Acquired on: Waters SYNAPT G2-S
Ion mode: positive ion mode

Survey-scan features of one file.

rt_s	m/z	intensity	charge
638	828.808	2.8e2	-
638	229.068	2.7e2	-
638	272.153	2.2e2	-
643	760.819	3.3e2	-
643	249.181	2.7e2	-
643	269.136	2.6e2	-
643	152.108	1.9e2	-
643	363.929	1.4e2	-
646	553.380	1.2e3	-
646	153.065	3.5e2	-
646	210.086	3.2e2	-
646	263.124	2.5e2	-
646	195.123	2.5e2	-
646	745.600	2.1e2	-
646	605.394	1.9e2	-
651	233.078	7.6e2	-
651	151.087	4.2e2	-
651	164.107	2.5e2	-
651	299.146	2.5e2	-
651	180.082	2.3e2	-
651	660.800	2.1e2	-
651	190.108	1.8e2	-
651	191.030	1.5e2	-
654	332.328	4.0e2	-
654	326.378	2.6e2	-
654	124.075	2.3e2	-
654	159.092	2.0e2	-
654	275.164	1.9e2	-
658	174.938	5.0e2	-
658	702.855	4.0e2	-
658	447.905	3.9e2	-
658	745.591	3.8e2	-
658	138.092	3.3e2	-
658	718.838	2.4e2	-
658	302.165	2.3e2	-
658	122.925	2.0e2	-
658	252.124	1.9e2	-
663	123.092	1.5e3	-
663	582.399	1.4e3	2
663	162.103	5.3e2	-
663	838.834	3.2e2	-
663	253.142	2.8e2	-
663	234.894	2.7e2	-
663	127.087	2.3e2	-
663	592.812	1.8e2	-
666	242.925	1.7e3	-
666	294.939	7.8e2	-
666	251.125	5.5e2	-
666	130.066	5.2e2	-
666	354.891	2.5e2	-
666	694.829	2.1e2	-
666	180.103	1.8e2	-
666	786.820	1.7e2	-
666	132.988	1.6e2	-
666	841.758	1.6e2	-
671	257.136	1.4e3	-
671	457.271	1.0e3	1
671	245.100	9.4e2	-
671	150.103	6.4e2	-
671	164.118	5.8e2	-
671	175.085	2.9e2	-
671	771.607	2.9e2	-
671	192.138	2.4e2	-
671	356.284	1.7e2	-
674	420.886	7.0e2	-
674	624.846	5.4e2	-
674	245.136	5.0e2	-
674	200.237	3.7e2	-
674	776.797	2.2e2	-
674	219.110	2.0e2	-
674	149.071	1.9e2	-
674	262.134	1.9e2	-
674	351.156	1.8e2	-
674	249.143	1.8e2	-
674	203.129	1.7e2	-
679	366.139	5.4e2	-
679	422.882	3.7e2	-
679	373.219	3.1e2	-
679	770.849	2.8e2	-
679	228.268	2.7e2	-
679	194.129	2.3e2	-
679	381.108	2.0e2	-
682	152.119	5.9e2	-
682	274.171	5.3e2	-
682	287.147	4.8e2	-
682	152.108	3.5e2	-
682	308.207	3.1e2	-
682	289.176	2.5e2	-
682	116.053	2.0e2	-
686	556.859	3.4e2	-
686	284.911	3.0e2	-
686	172.113	2.9e2	-
686	163.122	2.6e2	-
686	368.424	2.6e2	-
686	311.929	2.0e2	-
686	684.804	1.8e2	-
690	261.131	1.1e3	-
690	135.003	1.1e3	-
690	455.313	5.5e2	-
690	289.156	5.4e2	-
690	258.140	4.1e2	-
690	259.152	3.8e2	-
690	258.900	3.6e2	-
690	259.094	2.5e2	-
694	357.147	9.8e2	1
694	150.092	3.0e2	-
694	299.111	2.8e2	-
694	174.103	2.5e2	-
694	231.085	2.0e2	-
694	370.870	2.0e2	-
694	373.122	1.7e2	-
698	136.112	9.3e2	-
698	692.833	4.0e2	-
698	103.076	3.5e2	-
698	268.851	1.7e2	-
698	558.858	1.5e2	-
702	111.092	8.9e2	-
702	488.870	5.4e2	-
702	640.948	4.4e2	-
702	612.185	2.0e2	-
702	583.877	1.3e2	-
706	239.089	7.7e2	-
706	354.284	5.0e2	-
706	273.131	3.7e2	-
706	295.187	3.5e2	-
706	379.915	3.3e2	-
706	269.139	2.3e2	-
706	122.072	2.1e2	-
706	194.131	2.0e2	-
710	420.884	8.6e2	-
710	355.152	7.4e2	-
710	149.108	4.3e2	-
710	429.238	3.6e2	-
710	153.103	3.1e2	-
710	181.096	2.9e2	-
710	210.086	2.5e2	-
710	206.191	2.5e2	-
710	192.114	2.3e2	-
710	291.192	2.3e2	-
710	634.882	2.3e2	-
710	703.547	1.5e2	-
710	258.897	1.4e2	-
710	428.828	1.1e2	-
713	352.897	1.3e3	-
713	179.064	1.2e3	-
713	158.097	9.0e2	-
713	360.239	7.3e2	-
713	307.188	3.9e2	-
713	221.163	3.7e2	-
713	354.895	3.7e2	-
713	271.116	3.5e2	-
713	349.183	2.8e2	-
713	307.151	2.5e2	-
713	192.175	2.4e2	-
713	241.104	2.4e2	-
713	504.845	2.4e2	-
713	263.162	2.3e2	-
713	641.835	2.1e2	-
713	225.109	2.0e2	-
713	172.153	2.0e2	-
718	289.154	6.0e2	-
718	139.098	4.4e2	-
718	185.118	4.1e2	-
718	469.331	3.9e2	-
718	155.118	2.4e2	-
718	280.097	2.3e2	-
718	313.212	2.3e2	-
718	151.098	2.1e2	-
721	469.325	6.1e2	-
721	177.113	4.5e2	-
721	302.145	3.1e2	-
721	203.065	2.5e2	-
721	176.144	2.3e2	-
721	218.924	1.9e2	-
726	293.173	5.3e2	-
726	758.224	5.1e2	-
726	120.082	2.7e2	-
726	237.110	2.3e2	-
726	206.140	2.0e2	-
729	215.089	9.4e2	-
729	271.188	9.2e2	-
729	139.087	4.8e2	-
729	781.153	2.3e2	-
729	369.890	2.2e2	-
734	114.092	3.2e2	-
734	156.081	3.0e2	-
734	629.661	2.7e2	-
734	277.142	2.5e2	-
734	293.209	2.5e2	-
734	614.984	2.3e2	-
734	175.123	2.2e2	-
738	273.094	6.0e2	-
738	201.110	5.5e2	-
738	245.136	4.5e2	-
738	147.092	3.9e2	-
738	427.847	3.7e2	-
738	151.086	2.5e2	-
738	252.195	2.4e2	-
738	248.171	2.3e2	-
738	191.103	2.3e2	-
